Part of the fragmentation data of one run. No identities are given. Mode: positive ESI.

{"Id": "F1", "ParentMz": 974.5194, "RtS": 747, "mz_array": [158.9655, 226.9505, 265.9571, 362.9243, 430.9110, 494.5627, 495.5678, 496.5748, 702.8594, 838.8344], "intensity_array": [14, 28, 11, 29, 38, 100, 51, 15, 15, 18]}

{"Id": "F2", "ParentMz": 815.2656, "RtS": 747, "mz_array": [150.0919, 150.1288, 226.9518, 243.9413, 294.9299, 354.8919, 362.9217, 447.8987, 457.3100, 813.5938], "intensity_array": [38, 68, 100, 54, 40, 46, 44, 40, 47, 50]}

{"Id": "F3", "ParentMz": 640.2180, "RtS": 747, "mz_array": [158.9656, 163.0856, 190.0512, 226.9528, 231.0920, 265.9626, 507.5725, 569.3566, 571.3273, 637.3715], "intensity_array": [53, 42, 56, 60, 67, 100, 46, 40, 74, 41]}

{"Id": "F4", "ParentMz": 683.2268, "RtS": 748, "mz_array": [158.9666, 221.0806, 226.9471, 298.2749, 362.9296, 447.8966, 551.3154, 598.3692, 681.4004, 681.5255], "intensity_array": [100, 70, 76, 51, 52, 63, 57, 52, 50, 75]}

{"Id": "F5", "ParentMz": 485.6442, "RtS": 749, "mz_array": [254.2785, 258.2819, 439.1814, 441.2827, 442.3046, 474.7988, 482.2660, 482.5256, 483.3196, 483.5327], "intensity_array": [15, 9, 10, 16, 13, 10, 14, 100, 10, 80]}

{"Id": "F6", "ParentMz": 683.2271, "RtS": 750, "mz_array": [150.1272, 158.9676, 226.9529, 275.2001, 285.1057, 300.9791, 362.9322, 403.3045, 481.1030, 613.3351], "intensity_array": [52, 35, 48, 38, 40, 37, 44, 37, 35, 100]}

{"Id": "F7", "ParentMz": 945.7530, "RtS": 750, "mz_array": [226.9514, 294.9437, 466.5332, 467.5369, 468.5360, 482.5201, 522.5946, 523.5971, 524.6022, 943.7094], "intensity_array": [9, 5, 100, 35, 6, 6, 9, 8, 7, 11]}

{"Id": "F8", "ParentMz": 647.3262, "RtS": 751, "mz_array": [158.9171, 226.8839, 235.0587, 236.0592, 304.1821, 319.1288, 320.1316, 362.8162, 609.3168, 647.3324], "intensity_array": [16, 26, 100, 20, 15, 14, 15, 24, 14, 17]}

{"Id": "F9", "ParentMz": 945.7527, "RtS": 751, "mz_array": [226.8846, 362.8164, 430.7783, 466.3911, 467.3995, 468.3972, 522.4388, 523.4484, 809.6099, 943.4305], "intensity_array": [17, 12, 9, 100, 38, 13, 13, 14, 10, 10]}

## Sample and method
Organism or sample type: Cyanobacteria
Acquired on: maXis
Preparation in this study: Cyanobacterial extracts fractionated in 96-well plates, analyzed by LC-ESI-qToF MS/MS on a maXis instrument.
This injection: method: LC-ESI-qToF MS/MS, maXis
Project: Cyanobacteria
